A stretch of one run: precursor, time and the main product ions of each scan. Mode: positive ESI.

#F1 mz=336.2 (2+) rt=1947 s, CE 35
mz,intensity
170.1,1
272.3,3
300.1,5
327.8,100
354.3,2
372.3,7
428.2,1
485.4,5
523.5,2
540.4,2

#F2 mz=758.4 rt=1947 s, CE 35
mz,intensity
358.2,6
454.2,4
471.2,11
498.5,8
515.4,70
550.2,4
567.4,3
584.4,3
723.5,10
724.5,6
739.9,3
740.8,22
741.5,100
742.5,6

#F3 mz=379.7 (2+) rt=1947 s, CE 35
mz,intensity
226.1,20
244.1,34
263.1,8
321.4,9
361.9,28
362.8,24
370.1,12
371.2,85
401.4,10
471.3,8
494.3,11
515.4,100
516.5,9
654.5,40

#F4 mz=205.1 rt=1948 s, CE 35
mz,intensity
188.0,100

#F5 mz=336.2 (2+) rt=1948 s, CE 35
mz,intensity
170.1,2
244.2,1
272.2,4
300.1,5
327.8,100
354.3,2
355.3,1
372.2,8
428.2,1
485.4,4
523.5,2
540.4,3

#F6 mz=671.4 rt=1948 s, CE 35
mz,intensity
244.2,23
255.2,16
272.2,38
300.1,44
354.3,44
355.3,50
356.3,9
372.3,20
411.3,18
428.2,100
429.4,25
636.4,9
654.5,23
655.5,11

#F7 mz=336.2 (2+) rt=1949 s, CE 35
mz,intensity
170.0,1
244.3,1
272.1,3
300.1,6
327.9,100
354.4,1
355.3,1
372.3,7
373.4,1
428.2,1
485.4,4
486.4,1
523.4,1
540.4,2

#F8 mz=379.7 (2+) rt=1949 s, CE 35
mz,intensity
226.1,18
244.1,32
263.1,10
288.3,11
321.5,10
361.8,21
362.7,29
370.1,13
371.1,88
371.9,9
401.3,11
494.4,13
515.4,100
654.5,40

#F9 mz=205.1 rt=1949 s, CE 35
mz,intensity
188.0,100

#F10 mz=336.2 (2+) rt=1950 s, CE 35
mz,intensity
170.0,1
244.2,1
272.2,3
300.2,5
327.8,100
354.3,1
355.3,1
372.3,7
428.3,2
485.5,4
523.2,1
540.4,2

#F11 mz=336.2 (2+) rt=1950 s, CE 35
mz,intensity
170.1,1
244.3,1
272.2,3
300.1,5
327.9,100
328.8,1
354.3,1
355.3,1
372.2,7
373.3,2
428.2,1
485.3,4
486.4,1
540.4,2

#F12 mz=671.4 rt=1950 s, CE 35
mz,intensity
244.1,15
272.2,21
273.3,19
300.1,27
301.1,26
354.5,25
355.3,49
356.3,32
411.2,16
412.4,17
428.4,51
429.3,100
430.4,17
655.5,22

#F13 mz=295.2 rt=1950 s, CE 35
mz,intensity
129.0,11
130.0,1
147.1,2
173.1,34
182.1,14
201.0,100
232.2,1
249.1,1
259.1,2
277.2,56
278.3,3
286.2,71
288.1,3

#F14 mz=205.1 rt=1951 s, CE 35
mz,intensity
188.0,100

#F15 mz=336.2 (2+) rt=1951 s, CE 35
mz,intensity
170.1,1
244.3,1
272.2,3
300.1,5
327.9,100
328.7,1
354.2,1
355.2,1
372.2,6
373.3,1
428.3,1
485.4,4
523.3,1
540.4,1

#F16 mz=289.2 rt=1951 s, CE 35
mz,intensity
113.0,6
114.0,5
115.0,13
116.1,14
148.1,5
158.1,12
175.1,100
211.2,8
229.1,71
230.1,57
254.1,9
255.2,46
271.2,56
272.2,13

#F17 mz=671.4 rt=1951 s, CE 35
mz,intensity
255.1,19
272.1,18
273.2,19
300.1,44
301.2,39
354.3,42
355.3,60
356.3,54
411.2,21
412.4,21
428.3,45
429.2,100
430.3,29
655.5,30

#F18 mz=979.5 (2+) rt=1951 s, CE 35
mz,intensity
607.3,20
608.0,7
688.5,100
753.0,6
834.0,87
1010.7,14
1011.6,6
1213.8,4
1859.7,3
1883.3,3
1902.7,6
1931.7,6
1943.1,11
1948.5,3

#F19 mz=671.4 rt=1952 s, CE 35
mz,intensity
244.2,19
272.1,29
273.2,23
300.1,31
301.0,32
354.3,27
355.3,67
356.3,42
373.2,18
412.4,20
428.2,52
429.2,100
430.4,27
655.5,31

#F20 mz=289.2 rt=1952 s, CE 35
mz,intensity
113.0,6
114.1,6
115.1,11
116.1,14
148.0,5
158.1,11
175.1,100
211.2,6
229.1,71
230.2,48
254.4,10
255.2,39
271.2,45
272.1,19

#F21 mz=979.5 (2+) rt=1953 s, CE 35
mz,intensity
505.8,3
607.4,31
688.4,100
689.5,2
752.8,6
833.9,90
926.7,15
1010.7,18
1213.8,3
1228.5,2
1375.9,2
1913.8,6
1924.8,5
1951.4,3

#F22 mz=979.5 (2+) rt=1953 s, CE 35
mz,intensity
607.4,24
608.1,9
688.6,100
752.9,4
834.1,96
1010.6,16
1011.5,5
1823.9,3
1860.8,4
1871.6,7
1908.2,3
1922.6,5
1939.2,8
1947.9,5

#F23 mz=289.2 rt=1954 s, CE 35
mz,intensity
112.8,7
113.9,6
114.9,9
116.0,18
147.9,10
158.1,12
175.0,100
229.1,66
230.2,48
243.2,6
254.2,9
255.2,34
271.2,44
272.3,14

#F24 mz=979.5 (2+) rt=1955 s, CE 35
mz,intensity
505.8,10
607.5,21
688.4,63
833.9,81
945.7,15
1010.6,20
1886.8,90
1906.4,14
1918.3,75
1928.0,21
1945.3,14
1946.0,18
1948.1,10
1953.9,100

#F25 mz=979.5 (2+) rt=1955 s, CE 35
mz,intensity
505.8,4
607.4,27
688.5,100
753.0,5
834.0,66
834.6,18
1010.8,15
1748.5,4
1862.4,13
1896.0,13
1904.9,10
1935.1,4
1939.8,4
1942.9,8

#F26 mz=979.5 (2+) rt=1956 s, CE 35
mz,intensity
505.9,5
607.4,29
688.4,100
752.9,4
833.9,93
927.0,10
1010.7,23
1158.2,5
1213.8,3
1375.9,3
1882.1,4
1923.0,7
1943.8,5
1953.1,6

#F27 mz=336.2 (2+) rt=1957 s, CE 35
mz,intensity
170.0,1
272.2,2
273.2,2
300.1,4
301.2,3
328.3,100
329.2,1
355.3,1
372.3,4
373.3,4
485.4,1
486.4,3
524.3,1
541.4,1

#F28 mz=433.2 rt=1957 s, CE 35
mz,intensity
146.1,5
188.1,26
201.1,7
205.0,100
229.1,3
233.2,9
248.1,4
316.2,4
335.6,3
336.3,20
397.4,6
414.4,4
415.4,18
425.4,3

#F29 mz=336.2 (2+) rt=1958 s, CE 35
mz,intensity
170.1,1
272.3,2
273.2,1
300.2,3
301.1,3
328.3,100
355.3,1
372.3,4
373.3,3
485.4,1
486.4,3
541.4,1

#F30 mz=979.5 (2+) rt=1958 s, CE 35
mz,intensity
607.7,36
688.7,100
689.7,9
834.3,98
835.0,17
1010.7,15
1011.8,10
1852.9,13
1872.5,5
1893.0,31
1917.9,5
1934.3,7
1954.2,15
1956.5,10

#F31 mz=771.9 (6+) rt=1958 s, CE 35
mz,intensity
733.3,9
738.5,9
744.7,16
747.9,37
750.5,15
751.3,22
754.8,26
755.6,12
810.6,14
857.6,9
1861.6,33
1908.7,100
1975.8,23
1990.8,15

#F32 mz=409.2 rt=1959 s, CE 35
mz,intensity
188.0,22
205.0,100
213.1,2
247.1,4
260.0,6
279.2,3
345.3,2
363.1,4
372.4,2
373.4,2
390.4,4
391.2,19
392.3,6
400.1,13

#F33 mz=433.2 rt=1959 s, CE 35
mz,intensity
146.1,4
188.1,29
205.1,100
233.0,3
247.2,2
248.2,5
284.2,1
316.2,2
336.2,12
378.5,3
387.5,2
415.2,22
417.2,2
425.5,1

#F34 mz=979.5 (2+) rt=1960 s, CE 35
mz,intensity
506.2,6
607.7,26
688.7,100
689.5,7
834.3,87
835.0,11
1010.7,10
1011.8,9
1785.8,6
1863.2,7
1868.0,13
1934.7,22
1942.6,9
1958.3,8

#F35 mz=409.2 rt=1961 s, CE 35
mz,intensity
130.1,2
188.1,23
205.1,100
219.3,2
247.1,2
260.2,3
294.3,2
321.1,2
367.3,4
372.8,1
391.1,4
392.2,4
397.2,3
401.0,2

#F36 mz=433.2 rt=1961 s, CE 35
mz,intensity
144.1,2
172.9,2
188.1,34
200.8,3
205.0,100
233.1,6
248.2,2
336.3,9
387.4,2
414.4,2
415.4,10
422.0,3
424.2,2
424.8,3

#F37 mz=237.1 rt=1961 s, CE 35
mz,intensity
151.1,1
166.0,100
191.0,17
219.0,11

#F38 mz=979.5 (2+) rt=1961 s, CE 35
mz,intensity
607.7,26
608.5,5
688.7,95
689.6,12
753.4,5
834.2,100
835.0,10
1010.7,11
1011.6,9
1919.9,5
1930.8,5
1934.7,5
1947.7,11
1958.2,34

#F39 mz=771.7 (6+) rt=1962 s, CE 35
mz,intensity
741.9,14
744.8,23
747.8,100
754.7,31
755.6,16
838.4,18
1937.3,23
1939.4,57
1948.3,22
1956.6,36
1974.8,21
1979.8,65
1981.6,24
1987.1,27

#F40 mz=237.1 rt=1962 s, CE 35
mz,intensity
151.2,1
166.0,100
191.1,17
219.0,12

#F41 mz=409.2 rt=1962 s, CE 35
mz,intensity
146.0,3
188.2,38
205.1,100
244.2,2
247.0,4
260.4,2
280.3,4
364.3,2
365.3,3
391.3,14
392.2,6
396.7,2
400.7,5
401.8,5

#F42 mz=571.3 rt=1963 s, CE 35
mz,intensity
213.1,5
230.1,100
243.2,1
302.3,1
329.2,10
341.7,2
342.4,2
497.6,1
522.3,2
543.3,1
546.1,2
552.7,2
553.3,11
554.3,2

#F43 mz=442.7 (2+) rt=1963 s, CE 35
mz,intensity
238.1,3
263.2,4
360.5,1
369.3,1
424.6,2
425.6,2
433.8,88
434.5,100
604.6,1
605.5,3
622.4,5

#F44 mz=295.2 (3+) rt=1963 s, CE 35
mz,intensity
129.1,33
182.1,7
200.9,8
263.2,11
274.6,52
277.2,70
278.2,13
283.9,10
289.5,32
302.9,29
360.5,8
369.4,7
389.3,17
434.5,100

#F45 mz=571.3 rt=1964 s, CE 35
mz,intensity
211.9,1
213.1,6
230.1,100
329.2,9
341.4,1
342.2,1
439.2,2
525.5,1
535.4,2
552.4,3
553.3,13
554.3,2

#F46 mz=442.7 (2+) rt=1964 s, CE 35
mz,intensity
238.1,1
263.2,3
425.1,1
434.1,100
434.9,13
605.5,2
622.4,3

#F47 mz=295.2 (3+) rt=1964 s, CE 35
mz,intensity
129.0,25
263.2,13
274.6,46
277.2,49
278.2,7
280.3,7
283.9,16
289.6,39
302.9,32
360.5,13
369.4,8
389.4,10
434.5,100
605.5,6

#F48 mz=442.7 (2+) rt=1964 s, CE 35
mz,intensity
263.2,2
434.1,100
435.0,19
605.4,2
622.4,3

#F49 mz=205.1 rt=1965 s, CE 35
mz,intensity
188.4,6
189.1,100

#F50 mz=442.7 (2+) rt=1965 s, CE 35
mz,intensity
238.1,1
263.2,2
425.4,1
434.1,100
434.9,7
604.3,1
605.5,2
622.4,3

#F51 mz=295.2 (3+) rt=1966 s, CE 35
mz,intensity
129.1,16
263.1,7
274.6,47
277.2,37
278.3,5
280.3,4
283.8,6
289.7,39
302.9,26
360.6,7
369.2,4
379.1,4
389.4,7
434.5,100

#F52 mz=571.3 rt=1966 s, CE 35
mz,intensity
213.1,4
230.1,100
231.2,15
329.3,13
330.2,1
342.3,3
439.5,1
443.0,1
553.2,17
554.3,6

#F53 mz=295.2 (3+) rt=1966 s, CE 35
mz,intensity
129.0,18
263.1,8
274.7,51
277.2,36
278.1,7
280.4,6
283.9,12
289.7,54
303.1,24
360.5,11
369.4,7
389.4,6
434.5,100
435.3,11

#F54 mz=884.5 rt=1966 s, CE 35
mz,intensity
400.2,2
467.5,1
577.4,2
604.6,6
605.5,15
622.4,6
641.5,5
849.5,2
866.5,40
867.5,100

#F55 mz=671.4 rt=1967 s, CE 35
mz,intensity
226.1,11
244.2,22
255.3,15
272.2,32
300.1,47
354.3,23
355.3,28
372.3,17
410.7,9
411.3,7
428.2,100
636.5,7
653.5,12
654.5,15

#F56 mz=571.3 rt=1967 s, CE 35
mz,intensity
213.2,4
230.1,100
231.2,10
329.2,9
330.4,1
342.1,2
553.2,16
554.4,7

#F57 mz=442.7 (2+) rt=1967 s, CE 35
mz,intensity
263.1,4
392.3,1
425.1,2
433.9,65
434.5,100
494.4,1
604.6,1
605.5,3
622.5,5
623.6,1

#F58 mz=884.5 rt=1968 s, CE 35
mz,intensity
336.5,1
382.5,1
400.2,2
604.6,5
605.4,15
622.5,4
641.6,3
866.6,37
867.6,100

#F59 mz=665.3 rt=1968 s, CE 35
mz,intensity
205.1,1
271.2,1
274.0,1
279.0,9
288.2,2
311.1,1
314.0,2
442.5,1
461.2,100
540.4,2
581.7,4
627.6,3
653.2,3
656.6,5

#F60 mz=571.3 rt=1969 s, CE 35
mz,intensity
213.1,4
230.1,100
231.2,14
329.2,8
330.2,2
342.1,2
439.1,1
553.2,16
554.2,8

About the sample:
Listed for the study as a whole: food metagenome, blank sample
Mass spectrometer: LTQ-FT (Thermo Fisher Scientific)
Run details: food: Cheese (Parmesan); organism: food metagenome
Title: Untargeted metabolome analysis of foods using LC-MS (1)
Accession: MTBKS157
